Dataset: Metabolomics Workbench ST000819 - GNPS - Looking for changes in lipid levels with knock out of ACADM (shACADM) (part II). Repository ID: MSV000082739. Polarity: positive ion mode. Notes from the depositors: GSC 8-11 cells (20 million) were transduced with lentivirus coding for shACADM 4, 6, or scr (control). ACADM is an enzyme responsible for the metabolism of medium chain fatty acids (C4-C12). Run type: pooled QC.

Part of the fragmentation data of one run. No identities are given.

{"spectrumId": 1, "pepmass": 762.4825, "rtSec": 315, "peaks": [[184.073, 15], [704.522, 100], [731.515, 4]]}

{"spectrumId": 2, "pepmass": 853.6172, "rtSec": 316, "peaks": [[184.073, 14], [575.504, 7], [576.504, 42], [835.599, 83], [836.533, 8], [853.609, 100]]}

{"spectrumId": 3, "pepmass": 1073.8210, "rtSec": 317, "peaks": [[643.323, 6], [643.340, 9], [664.460, 15], [675.415, 6], [679.393, 6], [723.532, 95], [724.554, 5], [1073.812, 100]]}

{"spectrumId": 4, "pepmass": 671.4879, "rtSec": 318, "peaks": [[119.086, 16], [120.089, 5], [654.443, 100]]}

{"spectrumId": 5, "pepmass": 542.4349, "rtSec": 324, "peaks": [[114.066, 28], [165.089, 2], [225.005, 3], [235.031, 2], [328.197, 1], [359.258, 1], [447.124, 2], [489.432, 1], [507.332, 15], [507.467, 2], [524.372, 2], [525.340, 4], [525.437, 3], [525.491, 2], [542.430, 100]]}

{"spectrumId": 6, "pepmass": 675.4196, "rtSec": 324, "peaks": [[184.072, 26], [338.276, 2], [622.482, 4], [640.498, 9], [657.548, 2], [675.420, 100]]}

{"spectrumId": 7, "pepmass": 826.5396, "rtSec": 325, "peaks": [[184.073, 19], [643.471, 5], [767.460, 5], [808.581, 100]]}

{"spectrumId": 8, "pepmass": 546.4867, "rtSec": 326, "peaks": [[83.086, 3], [100.113, 39], [165.087, 4], [291.228, 3], [323.190, 4], [473.302, 3], [487.273, 3], [529.353, 3], [546.487, 100]]}

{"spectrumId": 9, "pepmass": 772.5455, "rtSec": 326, "peaks": [[184.073, 12], [529.474, 1], [652.480, 1], [653.458, 3], [711.544, 2], [712.540, 16], [713.471, 2], [714.529, 1], [754.553, 1], [772.546, 100]]}

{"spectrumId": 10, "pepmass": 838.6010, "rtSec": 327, "peaks": [[184.072, 14], [780.551, 100], [820.612, 16], [838.604, 49]]}

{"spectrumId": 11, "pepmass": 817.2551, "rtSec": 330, "peaks": [[179.108, 6], [184.073, 13], [219.173, 12], [730.534, 100], [799.606, 5], [800.512, 11], [817.258, 36]]}

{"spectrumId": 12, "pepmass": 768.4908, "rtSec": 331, "peaks": [[162.954, 8], [184.073, 100], [609.535, 5], [627.516, 5], [627.539, 4], [709.418, 79], [750.541, 35]]}

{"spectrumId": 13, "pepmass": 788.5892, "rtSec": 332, "peaks": [[184.073, 13], [730.536, 100], [788.589, 31]]}

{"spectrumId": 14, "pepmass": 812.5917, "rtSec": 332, "peaks": [[184.073, 28], [754.532, 56], [794.603, 100]]}

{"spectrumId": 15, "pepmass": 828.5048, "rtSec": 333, "peaks": [[184.073, 19], [810.594, 100]]}

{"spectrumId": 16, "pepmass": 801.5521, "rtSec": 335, "peaks": [[203.143, 9], [219.174, 100], [220.144, 6], [728.460, 13], [784.520, 44], [801.546, 54]]}

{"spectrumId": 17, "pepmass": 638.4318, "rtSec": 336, "peaks": [[88.112, 7], [453.122, 6], [509.182, 18], [565.247, 15], [621.308, 100], [638.429, 35]]}

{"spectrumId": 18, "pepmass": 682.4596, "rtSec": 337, "peaks": [[132.137, 71], [264.267, 5], [361.269, 5], [622.307, 9], [665.319, 5], [665.464, 10], [665.502, 31], [682.458, 100]]}

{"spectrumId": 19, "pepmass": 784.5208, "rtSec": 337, "peaks": [[184.072, 11], [219.173, 100], [341.301, 7], [625.519, 22], [766.538, 41]]}

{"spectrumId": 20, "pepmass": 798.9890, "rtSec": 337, "peaks": [[167.041, 14], [184.069, 63], [780.565, 100]]}

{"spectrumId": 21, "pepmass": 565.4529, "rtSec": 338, "peaks": [[59.063, 25], [429.370, 25], [489.394, 63], [505.432, 7], [547.446, 4], [565.453, 100]]}

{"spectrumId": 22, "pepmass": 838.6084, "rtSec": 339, "peaks": [[184.073, 12], [780.552, 100], [820.619, 8], [838.609, 36]]}

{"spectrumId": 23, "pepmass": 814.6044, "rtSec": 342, "peaks": [[184.073, 12], [756.550, 100], [814.603, 24]]}

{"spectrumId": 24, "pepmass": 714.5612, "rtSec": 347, "peaks": [[184.073, 33], [542.489, 18], [573.487, 17], [666.477, 39], [703.571, 100]]}

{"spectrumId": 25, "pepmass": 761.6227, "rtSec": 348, "peaks": [[184.073, 23], [703.572, 100], [761.626, 17]]}

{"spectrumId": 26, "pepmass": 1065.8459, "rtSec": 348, "peaks": [[184.073, 12], [666.473, 8], [703.569, 100], [725.555, 55], [1065.842, 36]]}

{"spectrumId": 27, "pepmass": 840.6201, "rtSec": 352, "peaks": [[184.073, 10], [782.567, 100], [840.619, 22]]}

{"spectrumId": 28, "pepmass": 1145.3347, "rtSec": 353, "peaks": [[184.072, 24], [703.594, 26], [725.546, 56], [725.578, 27], [728.511, 70], [729.517, 22], [729.529, 24], [729.575, 39], [729.595, 24], [751.565, 37], [767.526, 21], [778.528, 100], [779.523, 35], [780.554, 32], [782.568, 31], [804.548, 85], [805.539, 61], [806.553, 32]]}

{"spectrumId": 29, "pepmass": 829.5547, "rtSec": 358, "peaks": [[184.074, 5], [624.508, 1], [645.485, 1], [646.488, 10], [729.581, 1], [769.475, 1], [770.478, 14], [771.570, 10], [811.599, 1], [829.552, 100]]}

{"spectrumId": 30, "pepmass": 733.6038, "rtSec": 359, "peaks": [[184.073, 100], [185.076, 36], [731.208, 5]]}
